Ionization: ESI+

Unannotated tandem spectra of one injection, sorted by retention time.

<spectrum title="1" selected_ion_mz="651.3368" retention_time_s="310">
<mz>199.133 215.127 227.130 293.158 335.212 465.182 648.356 648.417 649.358 651.337</mz>
<intensity>15 24 15 11 13 11 18 14 54 100</intensity>
</spectrum>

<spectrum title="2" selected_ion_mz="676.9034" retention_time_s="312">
<mz>89.059 135.121 199.131 215.125 605.347 673.398 673.875 674.316 674.380 675.366</mz>
<intensity>75 47 44 91 35 40 55 35 100 90</intensity>
</spectrum>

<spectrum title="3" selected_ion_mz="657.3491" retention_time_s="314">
<mz>171.101 189.112 227.128 397.223 415.230 469.245 621.326 639.336 654.378 655.363</mz>
<intensity>26 17 100 32 31 36 19 37 41 43</intensity>
</spectrum>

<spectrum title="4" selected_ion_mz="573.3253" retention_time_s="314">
<mz>95.086 227.129 385.222 399.238 401.220 537.312 555.318 571.326 571.351 573.323</mz>
<intensity>31 100 85 44 33 45 81 49 59 42</intensity>
</spectrum>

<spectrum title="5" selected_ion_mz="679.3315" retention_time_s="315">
<mz>184.072 199.134 643.413 659.422 675.890 676.390 676.897 677.379 677.438 679.333</mz>
<intensity>9 13 9 9 10 32 24 38 33 100</intensity>
</spectrum>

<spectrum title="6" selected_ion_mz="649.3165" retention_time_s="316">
<mz>199.134 215.129 250.118 333.201 350.174 423.169 645.425 646.390 647.388 649.318</mz>
<intensity>31 18 18 18 18 19 23 25 69 100</intensity>
</spectrum>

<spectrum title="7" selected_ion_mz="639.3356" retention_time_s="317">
<mz>111.096 191.116 215.131 451.229 636.349 636.374 636.883 637.342 637.387 639.331</mz>
<intensity>7 10 16 12 8 11 15 22 11 100</intensity>
</spectrum>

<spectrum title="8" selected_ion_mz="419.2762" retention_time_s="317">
<mz>161.096 181.123 183.120 221.113 223.104 349.277 401.267 417.227 417.263 419.276</mz>
<intensity>4 3 4 5 4 3 3 5 12 100</intensity>
</spectrum>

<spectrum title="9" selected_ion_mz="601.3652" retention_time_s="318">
<mz>133.091 199.132 215.126 227.128 279.234 415.230 583.347 596.359 598.363 599.377</mz>
<intensity>18 10 11 13 12 13 14 9 17 100</intensity>
</spectrum>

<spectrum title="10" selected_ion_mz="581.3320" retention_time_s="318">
<mz>125.101 133.090 143.084 227.168 323.257 373.275 393.228 578.383 579.352 581.327</mz>
<intensity>11 8 10 8 9 9 14 11 55 100</intensity>
</spectrum>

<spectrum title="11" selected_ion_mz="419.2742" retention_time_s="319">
<mz>121.063 185.083 229.197 285.164 308.187 319.172 349.191 417.217 417.262 419.279</mz>
<intensity>4 6 4 4 4 5 4 5 18 100</intensity>
</spectrum>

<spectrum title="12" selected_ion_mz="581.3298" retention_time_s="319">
<mz>143.107 149.097 171.139 191.145 227.127 578.340 578.385 579.316 579.352 581.329</mz>
<intensity>5 4 4 5 5 13 6 20 22 100</intensity>
</spectrum>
